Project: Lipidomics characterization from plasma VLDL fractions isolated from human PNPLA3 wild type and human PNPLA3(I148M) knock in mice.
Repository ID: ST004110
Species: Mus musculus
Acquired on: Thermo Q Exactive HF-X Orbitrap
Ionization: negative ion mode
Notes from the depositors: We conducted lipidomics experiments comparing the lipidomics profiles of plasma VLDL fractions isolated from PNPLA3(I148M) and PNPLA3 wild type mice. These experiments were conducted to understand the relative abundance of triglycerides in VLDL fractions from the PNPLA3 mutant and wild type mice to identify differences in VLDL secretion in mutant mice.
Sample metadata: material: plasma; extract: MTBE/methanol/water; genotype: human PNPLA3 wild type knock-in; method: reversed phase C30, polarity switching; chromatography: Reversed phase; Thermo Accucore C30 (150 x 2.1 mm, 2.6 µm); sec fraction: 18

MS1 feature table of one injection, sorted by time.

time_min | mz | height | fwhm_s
11.75 | 325.1844 | 8.6e4 | 18
11.75 | 249.9638 | 7.3e4 | 9
11.76 | 357.1162 | 6.5e4 | 9
11.78 | 304.9144 | 7.9e4 | 6
11.79 | 466.9444 | 6.3e4 | 11
11.81 | 248.9372 | 1.4e5 | 7
11.81 | 245.9890 | 6.0e4 | 6
11.84 | 311.1692 | 9.4e4 | 81
11.87 | 257.9394 | 1.7e5 | 128
11.87 | 249.1177 | 9.7e4 | 65
11.87 | 397.3688 | 7.1e4 | 10
11.87 | 458.8941 | 5.4e4 | 5
11.87 | 500.9072 | 5.1e4 | 8
11.88 | 403.0931 | 8.1e4 | 23
11.90 | 562.8744 | 2.0e5 | 7
11.90 | 314.9094 | 1.3e5 | 8
11.90 | 346.9973 | 7.2e4 | 12
11.90 | 287.0987 | 6.4e4 | 15
11.91 | 247.7945 | 8.5e4 | 11
11.94 | 331.9731 | 1.2e5 | 111
11.94 | 372.1273 | 6.5e4 | 9
11.94 | 231.0486 | 5.2e4 | 10
11.96 | 378.9188 | 1.8e5 | 70
11.96 | 249.9634 | 9.7e4 | 18
11.96 | 616.8706 | 8.5e4 | 10
11.96 | 658.8204 | 6.9e4 | 16
11.97 | 590.8988 | 5.9e4 | 5
11.98 | 838.9486 | 7.6e4 | 11
12.00 | 224.9599 | 1.2e5 | 13
12.00 | 287.0695 | 8.4e4 | 8
12.00 | 362.8761 | 7.5e4 | 25
12.01 | 721.5866 | 1.3e5 | 20
12.01 | 843.5930 | 8.7e4 | 13
12.03 | 219.0983 | 8.0e4 | 32
12.04 | 452.9233 | 1.3e5 | 41
12.04 | 812.6288 | 9.3e4 | 29
12.04 | 230.0414 | 6.5e4 | 17
12.04 | 290.1195 | 6.4e4 | 12
12.06 | 483.4427 | 7.1e4 | 10
12.07 | 747.6130 | 1.9e5 | 24
12.07 | 799.6104 | 1.7e5 | 18
12.07 | 443.1515 | 6.4e4 | 13
12.07 | 455.1519 | 6.1e4 | 10
12.10 | 346.9978 | 5.1e4 | 8
12.12 | 243.0603 | 9.4e4 | 28
12.13 | 640.8099 | 7.7e4 | 10
12.13 | 540.9239 | 6.9e4 | 16
12.13 | 722.5883 | 6.5e4 | 6
12.13 | 200.9190 | 5.5e4 | 7
12.15 | 249.0141 | 1.0e5 | 7
12.15 | 616.8701 | 6.8e4 | 4
12.15 | 576.8828 | 6.5e4 | 10
12.15 | 634.8815 | 5.1e4 | 6
12.16 | 720.5912 | 1.8e5 | 26
12.16 | 552.9428 | 8.7e4 | 9
12.16 | 652.8291 | 7.5e4 | 20
12.16 | 753.5438 | 6.7e4 | 5
12.16 | 610.8429 | 6.6e4 | 24
12.18 | 778.6390 | 1.3e5 | 13
12.18 | 383.3534 | 5.9e4 | 7
12.19 | 225.8970 | 1.3e5 | 6
12.19 | 602.8525 | 1.1e5 | 17
12.19 | 262.9896 | 1.0e5 | 84
12.19 | 250.1606 | 8.9e4 | 21
12.19 | 918.5504 | 8.3e4 | 7
12.19 | 245.9890 | 8.2e4 | 19
12.19 | 247.7942 | 8.1e4 | 12
12.19 | 287.0985 | 7.4e4 | 19
12.19 | 438.9494 | 6.9e4 | 5
12.19 | 420.9401 | 5.2e4 | 4
12.21 | 505.9037 | 2.0e5 | 14
12.21 | 726.6440 | 1.4e5 | 35
12.21 | 453.4318 | 1.1e5 | 17
12.21 | 483.4427 | 1.0e5 | 34
12.21 | 455.4113 | 9.7e4 | 17
12.22 | 572.8219 | 2.2e5 | 13
12.22 | 494.8532 | 2.1e5 | 13
12.22 | 460.8919 | 1.9e5 | 14
12.22 | 470.9134 | 1.8e5 | 14
12.22 | 540.8333 | 1.7e5 | 12
12.22 | 517.9222 | 1.7e5 | 13
12.22 | 558.8682 | 1.2e5 | 12
12.22 | 727.6009 | 1.2e5 | 21
12.22 | 526.8167 | 1.2e5 | 13
12.22 | 555.8774 | 1.2e5 | 13
12.22 | 248.8280 | 1.1e5 | 38
12.22 | 285.9093 | 9.5e4 | 22
12.22 | 488.8622 | 9.3e4 | 12
12.22 | 496.9736 | 8.8e4 | 12
12.22 | 397.3689 | 8.7e4 | 31
12.22 | 524.9075 | 8.3e4 | 13
12.22 | 582.8441 | 8.0e4 | 10
12.22 | 844.9495 | 6.6e4 | 17
12.24 | 357.0644 | 1.6e5 | 8
12.24 | 564.8957 | 1.5e5 | 13
12.24 | 701.5852 | 1.4e5 | 8
12.24 | 474.9077 | 1.4e5 | 13
12.24 | 735.5826 | 1.1e5 | 23
12.24 | 358.0860 | 9.8e4 | 16
12.24 | 699.6187 | 8.8e4 | 22
12.24 | 690.9556 | 8.7e4 | 21
12.24 | 576.8162 | 8.3e4 | 12
12.24 | 239.0670 | 6.8e4 | 4
12.24 | 362.9416 | 6.7e4 | 8
12.25 | 458.9561 | 1.4e5 | 8
12.25 | 485.9585 | 9.5e4 | 10
12.25 | 528.9373 | 8.9e4 | 8
12.25 | 209.1542 | 8.1e4 | 19
12.25 | 622.7965 | 7.9e4 | 14
12.25 | 515.9245 | 7.2e4 | 5
12.25 | 271.0161 | 6.6e4 | 8
12.25 | 507.8762 | 5.4e4 | 6
12.27 | 508.8696 | 2.1e5 | 13
12.27 | 504.8755 | 2.1e5 | 11
12.27 | 534.8672 | 2.0e5 | 13
12.27 | 574.8196 | 1.7e5 | 12
12.27 | 474.9332 | 1.5e5 | 12
12.27 | 570.8255 | 1.5e5 | 14
12.27 | 427.9715 | 1.1e5 | 13
12.27 | 538.8376 | 1.1e5 | 12
12.27 | 413.0908 | 1.0e5 | 14
12.27 | 462.8887 | 1.0e5 | 12
12.27 | 501.9097 | 9.5e4 | 11
12.27 | 510.8910 | 9.1e4 | 9
12.27 | 353.9548 | 8.3e4 | 6
12.27 | 294.9537 | 8.1e4 | 9
12.27 | 386.1301 | 6.9e4 | 24
12.28 | 472.9109 | 1.9e5 | 13
12.28 | 299.0978 | 1.9e5 | 14
12.28 | 590.8328 | 1.7e5 | 12
12.28 | 414.1247 | 1.0e5 | 28
12.28 | 278.1110 | 8.7e4 | 33
12.28 | 620.7996 | 8.6e4 | 11
12.28 | 524.8200 | 8.6e4 | 13
12.28 | 468.9159 | 7.2e4 | 11
12.28 | 221.1541 | 5.9e4 | 8
12.30 | 503.9070 | 1.5e5 | 14
12.30 | 876.5778 | 1.3e5 | 9
12.30 | 454.9010 | 1.3e5 | 14
12.30 | 851.6311 | 1.3e5 | 11
12.30 | 346.9974 | 9.8e4 | 34
12.30 | 424.9338 | 9.6e4 | 14
12.30 | 325.1844 | 9.0e4 | 59
12.30 | 436.9520 | 7.4e4 | 12
12.30 | 544.8275 | 6.9e4 | 11
12.30 | 219.0983 | 5.3e4 | 5
12.31 | 532.9317 | 1.7e5 | 13
12.31 | 542.8301 | 1.3e5 | 11
12.31 | 770.9618 | 1.2e5 | 17
12.31 | 544.8522 | 1.1e5 | 11
12.31 | 383.1187 | 5.0e4 | 4
12.32 | 566.8927 | 2.0e5 | 12
12.32 | 519.9194 | 1.9e5 | 14
12.32 | 568.8914 | 1.5e5 | 20
12.32 | 248.7298 | 1.3e5 | 14
12.32 | 496.8506 | 1.2e5 | 12
12.32 | 528.8143 | 1.0e5 | 12
12.32 | 425.4008 | 1.0e5 | 19
12.32 | 507.2077 | 1.0e5 | 20
12.32 | 510.8656 | 9.2e4 | 12
12.32 | 467.4478 | 9.0e4 | 23
12.32 | 527.4675 | 8.9e4 | 11
12.32 | 411.3850 | 8.1e4 | 21
12.32 | 420.9397 | 7.0e4 | 6
12.34 | 534.9299 | 1.8e5 | 16
12.34 | 530.9347 | 1.4e5 | 14
12.34 | 600.8544 | 1.3e5 | 11
12.34 | 208.0725 | 1.3e5 | 21
12.34 | 236.1056 | 1.2e5 | 7
12.34 | 294.1795 | 1.1e5 | 10
12.34 | 434.9808 | 1.0e5 | 14
12.34 | 488.9491 | 9.9e4 | 11
12.34 | 537.8677 | 8.5e4 | 14
12.34 | 498.9708 | 7.8e4 | 10
12.34 | 772.9583 | 7.6e4 | 12
12.34 | 476.9043 | 7.4e4 | 9
12.34 | 383.3535 | 7.2e4 | 5
12.34 | 314.1090 | 6.6e4 | 10
12.34 | 543.0277 | 6.2e4 | 5
12.36 | 455.1516 | 1.3e5 | 13
12.36 | 722.6183 | 1.3e5 | 8
12.36 | 918.6138 | 1.2e5 | 9
12.36 | 876.5244 | 1.1e5 | 9
12.36 | 422.9369 | 1.1e5 | 13
12.36 | 450.9935 | 8.9e4 | 12
12.36 | 793.6298 | 8.4e4 | 14
12.36 | 598.8569 | 7.5e4 | 11
12.36 | 237.0757 | 6.7e4 | 19
12.37 | 342.0533 | 9.8e4 | 16
12.37 | 239.0670 | 9.4e4 | 6
12.37 | 762.6036 | 7.2e4 | 18
12.38 | 249.9637 | 1.9e5 | 5
12.38 | 301.1151 | 8.5e4 | 6
12.38 | 219.0983 | 7.2e4 | 18
12.38 | 658.8198 | 6.2e4 | 6
12.40 | 249.1164 | 1.1e5 | 33
12.40 | 552.9426 | 1.1e5 | 31
12.40 | 550.9453 | 1.0e5 | 20
12.40 | 814.6019 | 9.4e4 | 29
12.40 | 403.0932 | 5.9e4 | 5
12.40 | 253.0822 | 5.4e4 | 8
12.41 | 540.9236 | 8.4e4 | 10
12.41 | 576.8826 | 8.1e4 | 10
12.41 | 315.0818 | 7.9e4 | 6
12.41 | 573.8910 | 7.0e4 | 10
12.43 | 238.0078 | 1.0e5 | 54
12.43 | 756.9460 | 6.2e4 | 6
12.44 | 400.1089 | 5.6e4 | 8
12.46 | 337.9064 | 2.2e5 | 148
12.46 | 352.8544 | 1.1e5 | 9
12.46 | 299.9191 | 9.1e4 | 27
12.46 | 652.8288 | 8.2e4 | 19
12.46 | 634.8817 | 6.7e4 | 12
12.46 | 840.9465 | 5.3e4 | 13
12.47 | 249.9629 | 9.3e4 | 17
12.49 | 303.9140 | 1.3e5 | 8
12.49 | 212.8817 | 1.3e5 | 6
12.49 | 498.7848 | 1.1e5 | 7
12.49 | 424.8886 | 9.9e4 | 9
12.49 | 235.9193 | 8.6e4 | 17
12.49 | 225.8970 | 7.7e4 | 7
12.49 | 369.8788 | 7.4e4 | 8
12.49 | 701.5858 | 6.8e4 | 12
12.49 | 301.5268 | 5.5e4 | 6
12.50 | 514.8940 | 9.1e4 | 29
12.52 | 212.9106 | 1.8e5 | 8
12.52 | 290.1195 | 7.3e4 | 25
12.52 | 218.0779 | 5.6e4 | 9
12.52 | 758.9421 | 5.0e4 | 5
12.53 | 224.9590 | 1.2e5 | 16
12.53 | 300.0817 | 7.7e4 | 8
12.55 | 638.8132 | 7.6e4 | 17
12.55 | 616.8703 | 7.2e4 | 8
12.56 | 311.1691 | 1.0e5 | 21
12.56 | 247.7943 | 9.1e4 | 30
12.56 | 770.9619 | 7.7e4 | 8
12.56 | 202.9178 | 7.2e4 | 20
12.58 | 894.5506 | 1.1e5 | 13
12.58 | 249.0145 | 1.0e5 | 13
12.58 | 280.0899 | 8.7e4 | 60
12.58 | 227.0281 | 6.0e4 | 4
12.59 | 311.0477 | 5.2e4 | 14
12.62 | 453.4319 | 5.8e4 | 5
12.64 | 590.8978 | 6.3e4 | 29
12.65 | 621.8677 | 6.9e4 | 17
12.68 | 562.8742 | 2.1e5 | 5
12.68 | 314.9092 | 1.1e5 | 6
12.68 | 616.8703 | 7.7e4 | 13
12.70 | 232.9320 | 6.5e4 | 12
12.74 | 248.8299 | 9.8e4 | 4
12.74 | 756.9454 | 6.4e4 | 5
12.76 | 414.1249 | 6.9e4 | 15
12.76 | 301.5251 | 5.3e4 | 11
12.76 | 534.8674 | 5.1e4 | 6
12.77 | 649.5537 | 1.3e5 | 23
12.77 | 294.9539 | 7.4e4 | 32
12.77 | 840.9471 | 7.3e4 | 7
12.79 | 355.0873 | 9.3e4 | 71
12.79 | 638.8132 | 7.8e4 | 46
12.79 | 602.8537 | 7.0e4 | 10
12.79 | 202.9178 | 5.6e4 | 18
12.80 | 870.5495 | 2.0e5 | 10
12.80 | 455.1515 | 8.4e4 | 8
12.80 | 200.6455 | 7.1e4 | 4
12.80 | 458.8949 | 6.8e4 | 9
12.80 | 466.9445 | 6.7e4 | 7
12.80 | 299.9193 | 6.4e4 | 18
12.80 | 514.9215 | 6.4e4 | 10
12.80 | 331.1131 | 6.1e4 | 5
12.80 | 344.0908 | 5.8e4 | 9
12.82 | 249.9638 | 1.5e5 | 27
12.82 | 317.0967 | 1.2e5 | 69
12.82 | 838.9487 | 9.0e4 | 43
12.82 | 200.6406 | 6.7e4 | 6
12.83 | 290.1195 | 7.8e4 | 14
12.83 | 938.5372 | 6.3e4 | 7
12.83 | 403.0933 | 5.8e4 | 4
12.84 | 871.5530 | 1.2e5 | 11
12.84 | 224.9591 | 1.0e5 | 5
12.84 | 315.0819 | 7.9e4 | 12
12.84 | 411.3852 | 7.0e4 | 13
12.87 | 481.4637 | 7.6e4 | 20
12.89 | 249.1168 | 9.9e4 | 11
12.89 | 738.5097 | 9.1e4 | 8
12.89 | 300.0815 | 7.3e4 | 19
12.90 | 231.0487 | 8.8e4 | 48
12.90 | 230.0414 | 7.5e4 | 36
12.90 | 200.9190 | 5.5e4 | 10
12.90 | 472.9124 | 5.4e4 | 9
12.92 | 248.8269 | 1.1e5 | 13
12.93 | 346.9972 | 6.3e4 | 11
12.93 | 209.1543 | 5.2e4 | 6
12.93 | 486.9523 | 5.1e4 | 11
12.96 | 403.0932 | 8.7e4 | 10
12.96 | 353.9549 | 7.2e4 | 12
12.96 | 301.5264 | 6.2e4 | 14
12.96 | 216.1178 | 5.1e4 | 13
12.98 | 303.9139 | 9.6e4 | 18
12.98 | 764.5258 | 6.7e4 | 4
13.01 | 288.9361 | 5.7e4 | 10
13.03 | 278.1109 | 7.3e4 | 9
13.05 | 384.9482 | 7.5e4 | 41
13.06 | 339.9046 | 1.0e5 | 43
13.06 | 756.9455 | 6.5e4 | 10
13.06 | 202.9177 | 6.1e4 | 6
13.08 | 212.9648 | 7.8e4 | 52
13.09 | 249.9639 | 1.3e5 | 21
13.11 | 250.9807 | 1.5e5 | 51
13.11 | 314.9094 | 1.2e5 | 10
13.11 | 235.9192 | 7.1e4 | 42
13.11 | 203.0601 | 5.4e4 | 9
13.12 | 367.1352 | 1.5e5 | 37
13.12 | 386.1300 | 1.1e5 | 17
13.12 | 640.8103 | 9.9e4 | 32
13.12 | 777.6356 | 8.9e4 | 14
13.12 | 602.8541 | 8.8e4 | 29
13.12 | 714.5097 | 8.7e4 | 5
13.12 | 315.1035 | 7.7e4 | 12
13.14 | 330.1120 | 1.8e5 | 28
13.14 | 688.9586 | 1.6e5 | 14
13.14 | 466.9447 | 1.4e5 | 11
13.14 | 248.7297 | 1.1e5 | 10
13.14 | 586.8380 | 1.1e5 | 10
13.14 | 588.8351 | 1.0e5 | 11
13.14 | 634.8808 | 9.5e4 | 13
13.14 | 329.1582 | 8.9e4 | 15
13.14 | 616.8697 | 8.4e4 | 4
13.14 | 341.1083 | 8.0e4 | 11
13.15 | 343.1240 | 2.0e5 | 20
13.15 | 554.8741 | 2.0e5 | 13
13.15 | 574.8850 | 1.9e5 | 26
13.15 | 550.8803 | 1.7e5 | 16
13.15 | 536.9295 | 1.7e5 | 23
13.15 | 224.9553 | 1.5e5 | 57
13.15 | 290.1195 | 1.1e5 | 26
13.15 | 514.9217 | 1.1e5 | 12
13.15 | 287.0986 | 1.0e5 | 54
13.15 | 249.2146 | 8.2e4 | 33
13.15 | 542.8548 | 6.7e4 | 17
13.17 | 552.8772 | 2.1e5 | 14
13.17 | 484.9549 | 1.7e5 | 11
13.17 | 540.8583 | 1.3e5 | 11
13.17 | 500.9066 | 1.1e5 | 15
13.17 | 582.9092 | 1.0e5 | 16
13.17 | 480.9604 | 9.9e4 | 15
13.17 | 427.1565 | 9.8e4 | 14
13.17 | 315.0819 | 9.2e4 | 30
13.17 | 357.0777 | 8.9e4 | 13
13.17 | 548.8828 | 8.8e4 | 8
13.17 | 590.8331 | 8.6e4 | 7
13.17 | 344.0909 | 8.3e4 | 32
13.17 | 690.9555 | 8.2e4 | 18
13.17 | 230.0977 | 7.0e4 | 17
13.17 | 400.1092 | 6.9e4 | 16
13.17 | 216.1177 | 6.6e4 | 7
13.18 | 538.8614 | 2.2e5 | 19
13.18 | 880.6171 | 1.6e5 | 12
13.18 | 536.8644 | 1.5e5 | 14
13.18 | 550.9453 | 1.4e5 | 22
13.18 | 1001.5679 | 1.3e5 | 11
13.18 | 457.1674 | 1.2e5 | 17
13.18 | 738.5886 | 1.2e5 | 8
13.18 | 492.8566 | 1.1e5 | 15
13.18 | 486.9521 | 1.0e5 | 13
13.18 | 508.8939 | 9.8e4 | 9
13.18 | 864.5860 | 9.5e4 | 9
13.18 | 385.1347 | 9.1e4 | 18
13.18 | 844.9485 | 8.2e4 | 19
13.18 | 995.5495 | 6.9e4 | 5
13.18 | 294.1793 | 6.6e4 | 11
13.18 | 219.0984 | 6.1e4 | 22
13.18 | 470.9131 | 5.3e4 | 18
13.19 | 369.1031 | 1.8e5 | 18
13.19 | 482.9579 | 1.8e5 | 11
13.19 | 472.9362 | 1.4e5 | 11
13.19 | 267.0681 | 1.4e5 | 36
13.19 | 927.5638 | 1.4e5 | 9
13.19 | 456.8978 | 9.8e4 | 16
13.19 | 576.8824 | 9.7e4 | 15
13.19 | 534.9316 | 9.6e4 | 27
13.19 | 300.0816 | 9.5e4 | 29
13.19 | 948.6039 | 8.8e4 | 11
13.19 | 494.8531 | 8.4e4 | 7
13.19 | 701.5855 | 8.3e4 | 28
13.19 | 584.8416 | 8.2e4 | 18
13.19 | 499.4362 | 8.1e4 | 15
13.19 | 257.1254 | 5.7e4 | 11
13.21 | 618.8678 | 2.0e5 | 74
13.21 | 538.9267 | 1.9e5 | 17
13.21 | 787.5768 | 1.6e5 | 9
13.21 | 355.0874 | 1.5e5 | 16
13.21 | 253.1446 | 1.4e5 | 20
13.21 | 218.0781 | 9.0e4 | 20
13.21 | 506.8724 | 9.0e4 | 20
13.21 | 304.9144 | 8.2e4 | 13
13.21 | 855.5645 | 7.3e4 | 6
13.21 | 911.5864 | 6.2e4 | 6
13.21 | 355.1242 | 5.9e4 | 10
13.22 | 737.5827 | 2.1e5 | 11
13.22 | 443.1514 | 1.4e5 | 18
